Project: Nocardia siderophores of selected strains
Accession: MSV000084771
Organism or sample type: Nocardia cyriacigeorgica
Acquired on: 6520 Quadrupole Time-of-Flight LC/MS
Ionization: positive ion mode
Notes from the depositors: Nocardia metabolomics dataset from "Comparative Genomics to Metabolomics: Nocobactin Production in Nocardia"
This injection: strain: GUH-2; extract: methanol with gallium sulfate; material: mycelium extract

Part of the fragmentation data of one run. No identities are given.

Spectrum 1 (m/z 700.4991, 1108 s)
128.071: 7%; 145.097: 60%; 146.101: 4%; 171.077: 16%; 191.103: 17%; 214.119: 18%; 232.130: 8%; 250.140: 6%; 260.124: 28%; 278.135: 100%; 279.138: 12%; 279.269: 10%; 366.301: 5%; 423.358: 92%; 424.362: 26%; 425.365: 4%; 441.369: 19%; 442.372: 5%

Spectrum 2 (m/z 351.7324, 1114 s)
121.029: 7%; 128.071: 10%; 129.102: 10%; 145.097: 55%; 159.113: 7%; 162.055: 8%; 171.077: 24%; 178.050: 8%; 199.108: 6%; 207.077: 9%; 208.061: 24%; 216.135: 24%; 223.206: 25%; 318.145: 32%; 319.129: 9%; 319.148: 6%; 336.156: 100%; 337.159: 19%

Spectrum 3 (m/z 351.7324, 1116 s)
121.029: 7%; 128.071: 10%; 129.102: 11%; 145.097: 53%; 159.113: 7%; 162.055: 8%; 171.077: 24%; 178.050: 8%; 199.108: 6%; 207.077: 9%; 208.061: 23%; 216.135: 24%; 223.206: 25%; 318.145: 33%; 319.129: 8%; 319.148: 6%; 336.156: 100%; 337.159: 19%

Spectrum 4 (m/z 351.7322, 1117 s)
121.029: 7%; 128.071: 9%; 129.102: 10%; 145.097: 53%; 159.113: 7%; 162.055: 9%; 171.077: 24%; 178.050: 8%; 190.050: 6%; 199.108: 6%; 207.077: 10%; 208.061: 24%; 216.135: 24%; 223.206: 25%; 318.145: 32%; 319.129: 8%; 336.156: 100%; 337.159: 20%

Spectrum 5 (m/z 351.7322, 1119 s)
121.029: 7%; 128.071: 9%; 129.102: 10%; 145.097: 54%; 159.113: 7%; 162.055: 8%; 171.077: 24%; 178.050: 8%; 199.108: 6%; 207.077: 9%; 208.061: 24%; 216.135: 24%; 223.206: 25%; 318.145: 33%; 319.129: 8%; 319.148: 6%; 336.156: 100%; 337.159: 19%

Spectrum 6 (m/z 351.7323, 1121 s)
121.029: 7%; 128.071: 10%; 129.102: 10%; 145.097: 55%; 159.113: 7%; 162.055: 8%; 171.077: 24%; 178.050: 8%; 199.108: 6%; 207.077: 9%; 208.061: 24%; 216.135: 24%; 223.206: 25%; 318.145: 33%; 319.129: 9%; 319.148: 6%; 336.156: 100%; 337.159: 19%

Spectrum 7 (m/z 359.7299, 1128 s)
121.029: 6%; 127.087: 3%; 128.071: 11%; 145.097: 46%; 146.101: 3%; 162.055: 10%; 163.108: 4%; 171.077: 19%; 175.108: 6%; 178.050: 6%; 190.050: 6%; 207.077: 11%; 208.061: 23%; 223.206: 17%; 232.130: 9%; 334.140: 14%; 352.151: 100%; 353.154: 20%

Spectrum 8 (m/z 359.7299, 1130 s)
121.029: 6%; 128.071: 11%; 145.097: 46%; 146.101: 3%; 162.055: 11%; 163.108: 4%; 171.077: 19%; 175.108: 6%; 178.050: 6%; 190.050: 5%; 207.077: 11%; 208.061: 23%; 223.206: 17%; 232.130: 8%; 334.140: 14%; 352.151: 100%; 353.154: 20%; 354.156: 3%

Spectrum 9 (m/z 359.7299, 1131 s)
121.029: 6%; 128.071: 12%; 145.097: 46%; 146.101: 3%; 162.055: 10%; 163.108: 4%; 171.077: 19%; 175.108: 6%; 178.050: 6%; 190.050: 6%; 207.077: 11%; 208.061: 23%; 223.206: 17%; 232.130: 9%; 334.140: 13%; 352.151: 100%; 353.154: 20%; 354.156: 3%

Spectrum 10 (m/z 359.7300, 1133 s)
121.029: 6%; 128.071: 11%; 145.097: 46%; 146.101: 3%; 162.055: 11%; 163.108: 4%; 171.077: 19%; 175.108: 5%; 178.050: 6%; 190.050: 6%; 207.077: 11%; 208.061: 23%; 223.206: 17%; 232.130: 9%; 334.140: 14%; 352.151: 100%; 353.154: 20%; 354.156: 3%

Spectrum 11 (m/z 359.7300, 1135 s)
121.029: 7%; 128.071: 11%; 145.097: 46%; 146.101: 3%; 162.055: 11%; 163.108: 4%; 171.077: 20%; 175.108: 6%; 178.050: 6%; 190.050: 6%; 207.077: 11%; 208.061: 22%; 223.206: 17%; 232.130: 9%; 287.118: 3%; 334.140: 14%; 352.151: 100%; 353.154: 19%

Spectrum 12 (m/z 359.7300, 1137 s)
121.029: 6%; 128.071: 11%; 145.097: 46%; 146.101: 3%; 162.055: 11%; 163.108: 4%; 171.077: 20%; 175.108: 6%; 178.050: 6%; 190.050: 5%; 207.077: 11%; 208.061: 23%; 223.206: 16%; 232.130: 9%; 287.118: 3%; 334.140: 14%; 352.151: 100%; 353.154: 20%

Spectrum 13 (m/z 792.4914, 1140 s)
145.097: 39%; 171.077: 12%; 191.103: 7%; 251.237: 9%; 260.125: 7%; 278.135: 14%; 334.140: 9%; 362.135: 17%; 380.145: 88%; 381.149: 18%; 395.327: 100%; 396.330: 27%; 398.156: 11%; 413.338: 17%; 672.455: 9%; 774.465: 36%; 775.468: 17%; 776.471: 5%

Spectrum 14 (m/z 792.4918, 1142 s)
145.097: 38%; 171.076: 12%; 191.103: 6%; 251.237: 9%; 260.124: 7%; 278.135: 14%; 334.140: 9%; 362.135: 17%; 380.145: 88%; 381.148: 18%; 395.327: 100%; 396.330: 27%; 398.156: 11%; 413.337: 17%; 672.454: 10%; 774.464: 43%; 775.467: 20%; 776.470: 6%

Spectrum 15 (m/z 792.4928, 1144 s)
145.097: 38%; 171.076: 12%; 191.103: 6%; 251.237: 9%; 260.124: 6%; 278.135: 13%; 334.140: 8%; 362.135: 17%; 380.145: 88%; 381.148: 18%; 395.327: 100%; 396.330: 27%; 398.156: 11%; 413.337: 16%; 672.454: 11%; 774.464: 43%; 775.467: 20%; 776.470: 6%

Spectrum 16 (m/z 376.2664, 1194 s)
126.055: 2%; 208.145: 3%; 209.129: 33%; 210.113: 4%; 210.132: 4%; 218.129: 8%; 219.113: 5%; 274.192: 3%; 275.176: 15%; 276.179: 3%; 292.202: 50%; 293.186: 58%; 294.190: 11%; 302.187: 100%; 303.190: 19%; 304.193: 2%; 358.249: 13%; 359.253: 3%

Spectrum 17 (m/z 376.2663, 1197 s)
126.055: 2%; 208.145: 3%; 209.129: 31%; 210.113: 4%; 210.132: 4%; 218.129: 8%; 219.113: 5%; 274.191: 2%; 275.175: 15%; 276.179: 2%; 292.202: 49%; 293.186: 58%; 294.189: 10%; 302.186: 100%; 303.190: 18%; 358.249: 13%; 359.252: 3%

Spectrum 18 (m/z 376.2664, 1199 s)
126.055: 2%; 208.145: 3%; 209.129: 32%; 210.113: 4%; 210.132: 4%; 218.129: 8%; 219.113: 5%; 274.191: 2%; 275.176: 15%; 276.179: 2%; 292.202: 50%; 293.186: 58%; 294.189: 10%; 302.186: 100%; 303.190: 19%; 304.192: 2%; 358.249: 13%; 359.252: 3%

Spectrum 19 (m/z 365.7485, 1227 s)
121.029: 6%; 128.071: 9%; 129.102: 10%; 145.097: 49%; 159.113: 7%; 162.055: 7%; 171.077: 22%; 178.050: 7%; 199.108: 6%; 207.077: 8%; 208.061: 22%; 216.135: 22%; 251.237: 20%; 318.145: 31%; 319.129: 8%; 319.148: 6%; 336.156: 100%; 337.159: 19%

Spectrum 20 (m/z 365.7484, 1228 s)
121.029: 6%; 128.071: 9%; 129.103: 9%; 145.097: 48%; 159.113: 7%; 162.055: 7%; 171.077: 22%; 178.050: 7%; 199.108: 6%; 207.077: 8%; 208.061: 21%; 216.135: 21%; 251.238: 20%; 318.145: 31%; 319.130: 8%; 319.148: 6%; 336.156: 100%; 337.159: 19%

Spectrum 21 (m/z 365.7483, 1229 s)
121.029: 6%; 128.071: 9%; 129.102: 10%; 145.097: 48%; 159.113: 7%; 162.055: 7%; 171.077: 22%; 178.050: 7%; 199.108: 6%; 207.077: 8%; 208.061: 21%; 216.135: 22%; 251.238: 20%; 318.145: 31%; 319.129: 8%; 319.148: 6%; 336.156: 100%; 337.159: 19%

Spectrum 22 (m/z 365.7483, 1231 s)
121.029: 6%; 128.071: 8%; 129.103: 10%; 145.097: 49%; 159.113: 7%; 162.055: 7%; 171.077: 22%; 178.050: 7%; 199.108: 6%; 207.077: 8%; 208.061: 21%; 216.135: 22%; 251.238: 20%; 318.145: 31%; 319.130: 8%; 319.148: 6%; 336.156: 100%; 337.159: 19%

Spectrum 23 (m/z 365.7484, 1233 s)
121.029: 6%; 128.071: 8%; 129.102: 9%; 145.097: 49%; 159.113: 7%; 162.055: 7%; 171.077: 22%; 178.050: 7%; 199.108: 6%; 207.077: 8%; 208.061: 21%; 216.135: 22%; 251.237: 20%; 318.145: 32%; 319.130: 8%; 319.148: 6%; 336.156: 100%; 337.159: 19%

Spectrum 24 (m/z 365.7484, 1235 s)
121.029: 6%; 128.071: 8%; 129.102: 9%; 145.097: 50%; 159.113: 7%; 162.055: 7%; 171.077: 22%; 178.050: 7%; 199.108: 6%; 207.077: 8%; 208.061: 21%; 216.135: 23%; 251.238: 20%; 318.145: 31%; 319.129: 7%; 319.148: 6%; 336.156: 100%; 337.159: 19%

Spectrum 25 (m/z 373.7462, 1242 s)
121.029: 6%; 128.071: 11%; 145.097: 44%; 146.101: 3%; 162.055: 10%; 163.108: 3%; 171.077: 19%; 175.108: 5%; 178.050: 6%; 190.050: 5%; 207.077: 10%; 208.061: 22%; 232.130: 8%; 251.238: 13%; 334.140: 13%; 352.151: 100%; 353.154: 19%; 354.156: 3%

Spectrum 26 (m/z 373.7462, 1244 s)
121.029: 6%; 128.071: 11%; 145.097: 44%; 146.101: 3%; 162.055: 9%; 163.108: 4%; 171.077: 19%; 175.108: 5%; 178.050: 5%; 190.050: 5%; 207.077: 10%; 208.061: 21%; 232.130: 8%; 251.237: 13%; 334.140: 13%; 352.151: 100%; 353.154: 19%; 354.156: 3%

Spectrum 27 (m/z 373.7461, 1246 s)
121.029: 5%; 128.071: 11%; 145.097: 44%; 146.101: 3%; 162.055: 9%; 163.108: 4%; 171.077: 19%; 175.108: 5%; 178.050: 5%; 190.050: 5%; 207.077: 10%; 208.061: 21%; 232.130: 8%; 251.237: 13%; 334.140: 14%; 352.151: 100%; 353.154: 19%; 354.156: 3%

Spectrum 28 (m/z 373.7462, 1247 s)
121.029: 6%; 128.071: 11%; 145.097: 44%; 146.101: 3%; 162.055: 10%; 163.108: 3%; 171.077: 18%; 175.108: 5%; 178.050: 6%; 190.050: 5%; 207.077: 10%; 208.061: 22%; 232.130: 8%; 251.238: 13%; 334.140: 13%; 352.151: 100%; 353.154: 19%; 354.156: 3%

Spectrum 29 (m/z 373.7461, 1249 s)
121.029: 6%; 128.071: 11%; 145.097: 44%; 146.101: 3%; 162.055: 10%; 163.108: 3%; 171.077: 19%; 175.108: 5%; 178.050: 5%; 190.050: 5%; 207.077: 10%; 208.061: 22%; 232.130: 8%; 251.238: 13%; 334.140: 14%; 352.151: 100%; 353.154: 20%; 354.156: 3%

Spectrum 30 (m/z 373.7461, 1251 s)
121.029: 5%; 128.071: 11%; 145.097: 44%; 146.101: 3%; 162.055: 10%; 163.108: 4%; 171.077: 19%; 175.108: 5%; 178.050: 6%; 190.050: 5%; 207.077: 10%; 208.061: 22%; 232.130: 8%; 251.237: 13%; 334.140: 13%; 352.151: 100%; 353.154: 19%; 354.156: 3%

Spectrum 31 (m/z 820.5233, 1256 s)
145.097: 38%; 171.077: 11%; 191.103: 7%; 260.125: 7%; 278.135: 13%; 279.269: 9%; 334.140: 8%; 362.135: 18%; 380.146: 91%; 381.149: 19%; 398.156: 14%; 423.358: 100%; 424.362: 29%; 441.369: 17%; 700.486: 9%; 802.496: 39%; 803.500: 19%; 804.503: 6%

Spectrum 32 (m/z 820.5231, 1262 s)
145.097: 36%; 171.077: 11%; 191.103: 6%; 260.124: 7%; 278.135: 13%; 279.269: 9%; 334.140: 8%; 362.135: 18%; 380.145: 91%; 381.149: 18%; 398.156: 14%; 423.358: 100%; 424.362: 29%; 441.369: 18%; 700.486: 10%; 802.496: 43%; 803.499: 21%; 804.502: 6%

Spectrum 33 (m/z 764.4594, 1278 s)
127.087: 5%; 145.097: 42%; 171.077: 11%; 180.066: 3%; 190.050: 6%; 191.103: 28%; 208.061: 11%; 223.206: 7%; 278.135: 5%; 349.285: 4%; 367.296: 100%; 368.299: 25%; 369.302: 3%; 380.146: 5%; 385.306: 16%; 386.310: 4%; 557.391: 38%; 558.395: 13%

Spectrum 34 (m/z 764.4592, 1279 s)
127.087: 5%; 145.097: 42%; 171.077: 10%; 180.066: 3%; 190.050: 6%; 191.103: 29%; 208.061: 10%; 223.206: 7%; 278.135: 5%; 349.285: 4%; 367.296: 100%; 368.299: 25%; 369.302: 3%; 380.145: 5%; 385.306: 16%; 386.310: 4%; 557.391: 39%; 558.395: 13%

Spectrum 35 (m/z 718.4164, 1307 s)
128.071: 11%; 145.097: 36%; 146.101: 2%; 171.077: 12%; 195.175: 12%; 321.254: 3%; 334.140: 10%; 339.265: 64%; 340.268: 14%; 352.151: 6%; 357.275: 2%; 362.135: 16%; 363.138: 3%; 380.146: 100%; 381.149: 20%; 382.151: 3%; 574.313: 6%

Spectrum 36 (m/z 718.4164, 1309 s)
128.071: 11%; 145.097: 35%; 146.101: 2%; 171.077: 11%; 195.175: 12%; 321.254: 3%; 334.140: 10%; 339.265: 64%; 340.268: 14%; 352.151: 6%; 357.275: 2%; 362.135: 16%; 363.138: 3%; 380.146: 100%; 381.149: 20%; 382.151: 3%; 574.313: 6%

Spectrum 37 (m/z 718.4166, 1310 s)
128.071: 10%; 145.097: 35%; 146.101: 3%; 171.077: 11%; 195.175: 12%; 321.254: 4%; 334.140: 11%; 339.265: 64%; 340.268: 14%; 352.151: 6%; 357.275: 2%; 362.135: 16%; 363.138: 3%; 380.145: 100%; 381.149: 20%; 382.151: 3%; 574.313: 6%

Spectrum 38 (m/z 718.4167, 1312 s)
128.071: 11%; 145.097: 36%; 146.101: 3%; 171.077: 12%; 195.175: 12%; 321.254: 4%; 334.140: 11%; 335.144: 2%; 339.265: 65%; 340.268: 14%; 352.151: 6%; 357.275: 2%; 362.135: 16%; 363.138: 3%; 380.146: 100%; 381.149: 20%; 382.151: 3%; 574.313: 6%

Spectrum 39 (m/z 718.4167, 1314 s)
128.071: 11%; 145.097: 36%; 146.101: 3%; 171.077: 11%; 195.175: 13%; 321.254: 4%; 334.140: 11%; 339.265: 65%; 340.268: 14%; 352.151: 7%; 357.275: 3%; 362.135: 17%; 363.138: 3%; 380.146: 100%; 381.149: 20%; 382.151: 3%; 574.313: 6%; 575.316: 2%

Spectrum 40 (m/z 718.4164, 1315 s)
128.071: 11%; 145.097: 37%; 146.100: 3%; 171.077: 11%; 195.175: 14%; 321.254: 4%; 334.140: 11%; 339.264: 66%; 340.268: 15%; 352.150: 8%; 357.275: 3%; 362.135: 18%; 363.138: 4%; 380.145: 100%; 381.149: 21%; 382.151: 3%; 574.312: 7%; 575.316: 2%

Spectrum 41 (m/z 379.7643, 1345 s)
121.029: 6%; 128.071: 8%; 129.102: 9%; 145.097: 46%; 159.113: 7%; 162.055: 7%; 171.077: 21%; 178.050: 6%; 199.108: 5%; 207.077: 7%; 208.061: 19%; 216.135: 21%; 279.269: 15%; 318.145: 30%; 319.129: 7%; 319.148: 6%; 336.156: 100%; 337.159: 19%

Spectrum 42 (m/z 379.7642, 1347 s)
121.029: 6%; 128.071: 8%; 129.102: 9%; 145.097: 45%; 159.113: 6%; 162.055: 6%; 171.077: 20%; 178.050: 6%; 199.108: 5%; 207.077: 7%; 208.061: 20%; 216.135: 20%; 279.269: 15%; 318.145: 29%; 319.129: 7%; 319.148: 5%; 336.156: 100%; 337.159: 19%

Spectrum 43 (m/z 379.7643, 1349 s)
121.029: 6%; 128.071: 8%; 129.102: 9%; 145.097: 46%; 159.113: 6%; 162.055: 6%; 171.077: 21%; 178.050: 6%; 199.108: 5%; 207.077: 7%; 208.061: 20%; 216.135: 21%; 279.269: 16%; 318.145: 30%; 319.129: 7%; 319.148: 6%; 336.156: 100%; 337.159: 19%

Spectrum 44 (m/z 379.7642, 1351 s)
121.029: 6%; 128.071: 9%; 129.102: 9%; 145.097: 47%; 159.113: 7%; 162.055: 7%; 171.077: 21%; 178.050: 6%; 199.108: 5%; 207.077: 8%; 208.061: 20%; 216.135: 21%; 279.269: 16%; 318.145: 30%; 319.129: 7%; 319.148: 6%; 336.156: 100%; 337.159: 19%

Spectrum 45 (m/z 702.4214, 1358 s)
128.071: 8%; 129.102: 53%; 130.106: 4%; 155.082: 18%; 195.175: 14%; 305.259: 16%; 306.263: 3%; 323.270: 89%; 324.273: 19%; 334.140: 9%; 341.280: 6%; 352.151: 7%; 362.135: 14%; 363.138: 3%; 380.146: 100%; 381.149: 20%; 382.151: 3%; 574.313: 6%

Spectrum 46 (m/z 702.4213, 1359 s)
128.071: 8%; 129.102: 52%; 130.106: 4%; 155.082: 18%; 195.175: 14%; 305.259: 15%; 306.263: 3%; 323.270: 88%; 324.273: 19%; 334.140: 9%; 341.280: 6%; 352.151: 7%; 362.135: 14%; 363.138: 3%; 380.146: 100%; 381.149: 20%; 382.151: 3%; 574.313: 6%

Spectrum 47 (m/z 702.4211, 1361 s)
128.071: 8%; 129.102: 53%; 130.106: 4%; 155.082: 18%; 195.175: 14%; 305.259: 15%; 306.262: 3%; 323.270: 89%; 324.273: 19%; 334.140: 9%; 341.280: 6%; 352.151: 8%; 362.135: 14%; 363.138: 3%; 380.145: 100%; 381.149: 20%; 382.151: 3%; 574.313: 6%

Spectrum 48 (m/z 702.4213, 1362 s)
128.071: 8%; 129.102: 53%; 130.106: 4%; 155.082: 18%; 195.175: 14%; 305.259: 15%; 306.263: 3%; 323.270: 89%; 324.273: 19%; 334.140: 9%; 341.280: 6%; 352.151: 8%; 362.135: 14%; 363.138: 3%; 380.146: 100%; 381.149: 20%; 382.151: 3%; 574.313: 6%

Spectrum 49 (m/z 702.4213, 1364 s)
128.071: 8%; 129.102: 53%; 130.106: 4%; 155.082: 18%; 195.175: 14%; 305.259: 15%; 306.263: 3%; 323.270: 88%; 324.273: 19%; 334.140: 9%; 341.281: 6%; 352.151: 8%; 362.135: 14%; 363.138: 3%; 380.146: 100%; 381.149: 20%; 382.151: 3%; 574.313: 6%

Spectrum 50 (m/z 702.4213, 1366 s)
128.071: 8%; 129.102: 53%; 130.106: 4%; 155.082: 18%; 195.175: 14%; 305.259: 15%; 306.263: 3%; 323.270: 88%; 324.273: 19%; 334.140: 9%; 341.280: 6%; 352.151: 7%; 362.135: 14%; 363.138: 3%; 380.146: 100%; 381.149: 20%; 382.151: 3%; 574.313: 6%

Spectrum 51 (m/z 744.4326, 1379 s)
128.071: 10%; 145.097: 38%; 146.101: 3%; 171.077: 10%; 203.180: 4%; 221.191: 7%; 334.140: 11%; 347.270: 3%; 352.151: 7%; 362.135: 19%; 363.138: 4%; 365.280: 46%; 366.284: 11%; 367.293: 3%; 380.146: 100%; 381.149: 21%; 382.151: 3%; 600.329: 7%

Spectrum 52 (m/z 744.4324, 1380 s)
128.071: 10%; 145.097: 37%; 171.077: 10%; 203.180: 4%; 221.190: 7%; 334.140: 11%; 347.270: 3%; 352.151: 7%; 362.135: 20%; 363.138: 4%; 365.280: 46%; 366.283: 12%; 380.145: 100%; 381.149: 21%; 382.151: 3%; 383.291: 3%; 600.328: 7%; 601.332: 3%

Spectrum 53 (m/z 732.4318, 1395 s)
114.091: 4%; 128.071: 10%; 145.097: 30%; 159.113: 8%; 171.077: 9%; 209.190: 12%; 334.140: 11%; 335.270: 4%; 352.151: 7%; 353.280: 66%; 354.283: 16%; 362.135: 18%; 363.138: 4%; 371.291: 3%; 380.145: 100%; 381.149: 20%; 382.151: 3%; 588.328: 6%

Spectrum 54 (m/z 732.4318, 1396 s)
128.071: 10%; 145.097: 32%; 146.101: 2%; 171.077: 10%; 209.190: 13%; 334.140: 11%; 335.270: 4%; 352.151: 7%; 353.280: 65%; 354.283: 15%; 362.135: 18%; 363.138: 4%; 371.291: 3%; 380.145: 100%; 381.148: 20%; 382.151: 3%; 588.328: 7%; 589.331: 3%

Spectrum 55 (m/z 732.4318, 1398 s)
128.071: 10%; 145.097: 33%; 146.100: 2%; 171.076: 11%; 209.190: 13%; 334.140: 11%; 335.269: 4%; 352.150: 7%; 353.280: 65%; 354.283: 15%; 362.135: 19%; 363.138: 4%; 371.290: 3%; 380.145: 100%; 381.148: 20%; 382.151: 3%; 588.328: 7%; 589.331: 3%

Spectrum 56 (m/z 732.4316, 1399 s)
128.071: 10%; 145.097: 33%; 146.100: 2%; 171.076: 10%; 209.190: 13%; 334.140: 11%; 335.269: 4%; 352.150: 7%; 353.280: 64%; 354.283: 15%; 362.135: 19%; 363.138: 4%; 371.290: 3%; 380.145: 100%; 381.148: 20%; 382.150: 3%; 588.328: 8%; 589.331: 3%

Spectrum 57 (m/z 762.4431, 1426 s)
128.071: 2%; 145.097: 43%; 146.101: 3%; 171.077: 11%; 223.206: 14%; 224.209: 3%; 322.274: 2%; 332.124: 6%; 349.285: 4%; 350.135: 5%; 360.119: 12%; 367.296: 100%; 368.299: 25%; 369.302: 3%; 378.130: 33%; 379.133: 7%; 385.306: 16%; 386.310: 4%

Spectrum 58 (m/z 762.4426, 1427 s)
128.071: 2%; 145.097: 43%; 146.101: 3%; 171.077: 11%; 223.206: 14%; 224.209: 2%; 322.274: 2%; 332.124: 6%; 349.285: 4%; 350.135: 6%; 360.119: 12%; 367.296: 100%; 368.299: 25%; 369.302: 3%; 378.130: 33%; 379.133: 7%; 385.306: 16%; 386.310: 4%

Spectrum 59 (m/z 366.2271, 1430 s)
128.071: 4%; 145.097: 33%; 146.101: 2%; 162.055: 7%; 171.077: 15%; 178.050: 4%; 189.066: 4%; 207.077: 3%; 208.061: 3%; 223.206: 12%; 302.114: 4%; 304.129: 15%; 305.132: 3%; 322.140: 16%; 323.143: 3%; 348.119: 100%; 349.122: 20%; 350.125: 3%

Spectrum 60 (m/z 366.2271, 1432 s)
128.071: 4%; 145.097: 33%; 146.101: 2%; 162.055: 7%; 171.077: 15%; 178.050: 4%; 189.066: 4%; 207.077: 3%; 208.061: 3%; 223.206: 12%; 302.114: 4%; 304.129: 16%; 305.132: 3%; 322.140: 16%; 323.143: 3%; 348.119: 100%; 349.122: 20%; 350.125: 3%

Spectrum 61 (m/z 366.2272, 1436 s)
128.071: 4%; 145.097: 32%; 146.101: 2%; 162.055: 6%; 171.077: 14%; 178.050: 4%; 189.066: 3%; 207.077: 3%; 208.061: 3%; 223.206: 11%; 302.114: 3%; 304.129: 15%; 305.132: 3%; 322.140: 15%; 323.143: 3%; 348.119: 100%; 349.122: 19%; 350.125: 3%

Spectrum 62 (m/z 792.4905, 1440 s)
127.087: 5%; 145.097: 40%; 171.077: 10%; 190.050: 6%; 191.103: 29%; 208.061: 10%; 251.237: 7%; 278.135: 5%; 377.317: 4%; 380.146: 6%; 395.327: 100%; 396.330: 27%; 397.333: 4%; 413.338: 17%; 414.341: 5%; 585.422: 42%; 586.426: 16%; 587.428: 3%

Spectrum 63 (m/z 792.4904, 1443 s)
127.087: 4%; 145.097: 39%; 171.076: 10%; 190.050: 6%; 191.103: 28%; 208.061: 10%; 251.237: 7%; 278.135: 5%; 377.316: 3%; 380.145: 6%; 395.327: 100%; 396.330: 27%; 397.333: 4%; 413.337: 17%; 414.341: 4%; 585.422: 44%; 586.425: 16%; 587.428: 4%

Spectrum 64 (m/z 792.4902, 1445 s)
127.087: 5%; 145.097: 39%; 171.076: 10%; 190.050: 6%; 191.103: 28%; 208.061: 10%; 251.237: 7%; 278.135: 5%; 377.316: 4%; 380.145: 5%; 395.327: 100%; 396.330: 27%; 397.333: 4%; 413.337: 17%; 414.340: 4%; 585.422: 43%; 586.425: 16%; 587.428: 4%

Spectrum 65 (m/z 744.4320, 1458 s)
128.071: 3%; 129.102: 3%; 145.097: 22%; 171.077: 84%; 172.080: 7%; 203.180: 3%; 221.190: 16%; 222.194: 3%; 309.254: 4%; 351.301: 7%; 352.151: 6%; 362.135: 3%; 365.280: 67%; 366.283: 17%; 367.293: 4%; 380.145: 100%; 381.149: 20%; 382.151: 3%

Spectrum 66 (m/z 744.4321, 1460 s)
128.071: 4%; 145.097: 23%; 171.077: 74%; 172.080: 6%; 203.180: 3%; 221.190: 13%; 223.206: 3%; 309.254: 3%; 334.140: 3%; 351.301: 5%; 352.151: 6%; 362.135: 5%; 365.280: 58%; 366.283: 15%; 367.295: 11%; 380.145: 100%; 381.149: 20%; 382.151: 3%

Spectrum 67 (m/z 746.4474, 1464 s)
128.071: 8%; 145.097: 28%; 171.077: 20%; 221.190: 3%; 223.206: 10%; 334.140: 9%; 349.285: 3%; 352.151: 5%; 362.135: 16%; 363.138: 3%; 365.280: 11%; 366.283: 3%; 367.296: 53%; 368.299: 13%; 380.145: 100%; 381.148: 21%; 382.151: 3%; 602.344: 5%

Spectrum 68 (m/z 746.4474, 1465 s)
128.071: 9%; 145.097: 29%; 171.077: 14%; 223.206: 11%; 334.140: 9%; 349.285: 3%; 352.150: 5%; 362.135: 17%; 363.138: 3%; 365.280: 5%; 367.295: 58%; 368.299: 14%; 380.145: 100%; 381.148: 21%; 382.151: 3%; 385.306: 2%; 602.344: 6%; 603.347: 2%

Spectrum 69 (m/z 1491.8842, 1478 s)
380.144: 2%; 746.430: 100%; 746.746: 8%; 746.879: 3%; 747.014: 5%; 747.156: 2%; 747.303: 4%; 747.435: 100%; 747.746: 2%; 747.872: 2%; 748.437: 44%; 749.440: 8%

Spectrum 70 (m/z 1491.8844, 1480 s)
380.144: 2%; 746.428: 100%; 746.746: 9%; 746.879: 3%; 747.015: 5%; 747.156: 2%; 747.304: 4%; 747.435: 100%; 747.746: 2%; 747.872: 2%; 748.437: 44%; 749.440: 8%

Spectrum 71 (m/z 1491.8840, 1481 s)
380.144: 2%; 746.430: 100%; 746.746: 8%; 746.879: 3%; 747.015: 5%; 747.304: 4%; 747.435: 100%; 748.437: 41%; 749.440: 7%

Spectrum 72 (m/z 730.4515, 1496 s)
112.076: 6%; 145.097: 27%; 171.076: 9%; 207.076: 3%; 223.206: 13%; 224.209: 2%; 318.145: 17%; 319.148: 3%; 346.139: 20%; 347.143: 4%; 349.285: 3%; 364.150: 100%; 365.153: 21%; 366.155: 3%; 367.295: 50%; 368.299: 12%; 586.348: 3%; 603.374: 2%

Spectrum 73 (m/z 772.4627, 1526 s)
128.071: 8%; 145.097: 28%; 171.076: 9%; 249.221: 4%; 334.140: 11%; 352.150: 6%; 362.134: 20%; 363.138: 4%; 375.300: 3%; 380.145: 100%; 381.148: 21%; 382.150: 3%; 393.311: 55%; 394.314: 15%; 395.317: 2%; 411.321: 3%; 628.359: 7%; 629.362: 3%

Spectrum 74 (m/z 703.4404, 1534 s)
128.071: 2%; 145.097: 45%; 146.100: 3%; 171.077: 13%; 207.077: 19%; 223.206: 13%; 291.134: 16%; 292.137: 3%; 319.129: 27%; 320.132: 5%; 337.139: 100%; 338.143: 19%; 339.145: 3%; 349.285: 4%; 367.295: 60%; 368.299: 14%; 385.306: 4%; 559.338: 6%
